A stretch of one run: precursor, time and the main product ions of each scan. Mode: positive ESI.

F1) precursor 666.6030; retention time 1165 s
strong (>30%): 171.0139 153.0034
medium (5-30%): 643.5873 414.3218 391.3057 194.0300 178.0350 155.0191 137.0085 121.0138
weak (<5%): 625.5759 389.2900

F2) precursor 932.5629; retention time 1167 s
strong (>30%): 932.5671 873.5526 654.2645 653.2620 595.2554 594.2458 566.2504 519.2398
medium (5-30%): 900.5352 626.2690 625.2646 622.2385 593.2393 567.2587 565.2454 535.2343 517.2228 491.2436

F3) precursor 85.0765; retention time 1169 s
strong (>30%): 85.0766
medium (5-30%): 68.0502 58.0658

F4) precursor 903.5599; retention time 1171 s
strong (>30%): 903.5605 870.5652 625.2643 624.2508
medium (5-30%): 623.2460 607.2511 597.2695 593.2363 592.2678 592.2204 581.2384 565.2429 547.2305 537.2517 533.2520 531.2379 519.2397 459.2163

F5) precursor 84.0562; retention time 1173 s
strong (>30%): 84.0560 57.0535 56.0502

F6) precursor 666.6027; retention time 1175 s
strong (>30%): 391.3058 171.0139 153.0035
medium (5-30%): 643.5875 414.3217 194.0300 155.0191 137.0085 121.0138
weak (<5%): 389.2899 178.0351

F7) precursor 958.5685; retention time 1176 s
strong (>30%): 886.5599 623.2501 608.2646 607.2561 591.2222
medium (5-30%): 902.5568 873.5455 624.2580 595.2549 579.2587 565.2441 563.2292 549.2493 547.2326 535.2363 519.2036 475.2118 253.1332

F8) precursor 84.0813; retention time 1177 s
strong (>30%): 57.0535 56.0502

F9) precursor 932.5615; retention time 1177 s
strong (>30%): 932.5651 873.5526 626.2691 625.2654 595.2555 594.2457 593.2396 567.2604 566.2510 519.2399
medium (5-30%): 904.5674 845.5582 654.2636 653.2604 565.2465 563.2288 518.2292 491.2438

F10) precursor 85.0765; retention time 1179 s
strong (>30%): 85.0766
medium (5-30%): 68.0501 58.0658
weak (<5%): 56.0502 52.0173

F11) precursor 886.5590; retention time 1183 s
strong (>30%): 886.5598 608.2623 607.2549 549.2499
medium (5-30%): 593.2393 579.2631 575.2291 548.2395 547.2343 536.2419 535.2341 533.2181 519.2396 503.2081 477.2289 476.2206 475.2130
weak (<5%): 531.2399

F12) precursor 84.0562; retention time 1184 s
strong (>30%): 84.0560 57.0536 56.0502

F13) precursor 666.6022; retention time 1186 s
strong (>30%): 643.5876 391.3058 171.0139 153.0035
medium (5-30%): 414.3220 194.0300 155.0192 137.0085 121.0138
weak (<5%): 389.2895 178.0351

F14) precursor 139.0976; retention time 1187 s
strong (>30%): 139.0979 122.0715
medium (5-30%): 122.0966 122.0796 112.0871 110.0716 107.0608 98.0717 97.0765 97.0638 96.0812 96.0560 83.0609 70.0658 56.0502
weak (<5%): 98.0478 66.0346 57.0454

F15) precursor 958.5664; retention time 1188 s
strong (>30%): 886.5612 623.2502 608.2636 607.2576 591.2227
medium (5-30%): 902.5557 901.5428 873.5516 859.5585 624.2582 595.2561 581.2396 579.2631 565.2480 563.2313 549.2511 547.2355 535.2340

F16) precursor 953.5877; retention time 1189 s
strong (>30%): 953.5897 675.2924
medium (5-30%): 936.5705 886.5585 674.2842 660.2676 658.2659 647.2962 643.2678 633.2766 615.2712 608.2631 607.2538 601.2533 549.2510 535.2364 531.2402 267.1492

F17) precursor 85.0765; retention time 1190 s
strong (>30%): 85.0766
medium (5-30%): 68.0501 58.0659
weak (<5%): 68.0483

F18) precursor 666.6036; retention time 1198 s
strong (>30%): 171.0140 153.0035
medium (5-30%): 643.5876 391.3059 194.0301 155.0192 137.0085 121.0139
weak (<5%): 414.3222 389.2901 178.0351

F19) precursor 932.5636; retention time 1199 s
strong (>30%): 932.5663 873.5523 595.2551 519.2397
medium (5-30%): 845.5584 653.2595 625.2652 594.2465 567.2606 566.2523 563.2289 562.2211 535.2340 522.2266 518.2313 517.2233 491.2435 489.2284

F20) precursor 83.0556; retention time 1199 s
strong (>30%): 57.0535 56.0502

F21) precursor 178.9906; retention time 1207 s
strong (>30%): 137.0822
medium (5-30%): 95.0609
weak (<5%): 161.0823 120.0559

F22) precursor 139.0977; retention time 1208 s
strong (>30%): 139.0978 122.0715
medium (5-30%): 122.0966 122.0795 112.0872 107.0608 98.0798 98.0716 98.0479 97.0765 97.0639 96.0813 96.0560 83.0609 81.0453 70.0658 56.0501
weak (<5%): 98.0971

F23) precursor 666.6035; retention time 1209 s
strong (>30%): 643.5878 391.3059 171.0140 153.0035
medium (5-30%): 194.0301 155.0192 137.0086
weak (<5%): 625.5757 414.3218 389.2905 178.0352 121.0138

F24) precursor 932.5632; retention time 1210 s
strong (>30%): 932.5656 873.5522 595.2551 519.2395
medium (5-30%): 845.5579 653.2608 594.2470 567.2607 566.2551 563.2294 562.2209 535.2342 522.2258 518.2314 517.2238 491.2439 490.2360 489.2285

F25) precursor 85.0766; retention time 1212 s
strong (>30%): 85.0766
medium (5-30%): 68.0501 58.0659
weak (<5%): 69.9725

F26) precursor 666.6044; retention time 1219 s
strong (>30%): 171.0139 153.0035
medium (5-30%): 643.5876 391.3058 194.0300 155.0191 137.0085 121.0138
weak (<5%): 625.5772 414.3219 389.2905 178.0351

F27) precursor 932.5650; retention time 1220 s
strong (>30%): 873.5524 595.2553 519.2396
medium (5-30%): 932.5654 845.5577 594.2469 567.2611 566.2541 563.2291 562.2211 535.2345 522.2256 518.2316 503.2080 491.2446 490.2366 489.2286 475.2122

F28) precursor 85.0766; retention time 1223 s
strong (>30%): 85.0766
medium (5-30%): 68.0502 58.0659
weak (<5%): 56.0501

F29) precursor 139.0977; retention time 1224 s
strong (>30%): 139.0979 122.0717
medium (5-30%): 122.0968 122.0793 112.0873 111.0921 107.0608 98.0717 98.0479 97.0766 97.0640 96.0812 96.0561 81.0453 72.0814 70.0658 66.0345 56.0502

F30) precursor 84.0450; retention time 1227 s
strong (>30%): 84.0450 57.0535 56.0502

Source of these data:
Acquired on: Q Exactive
Run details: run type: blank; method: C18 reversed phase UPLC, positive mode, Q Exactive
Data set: Massive Cotton pos gutcontent faeces
Repository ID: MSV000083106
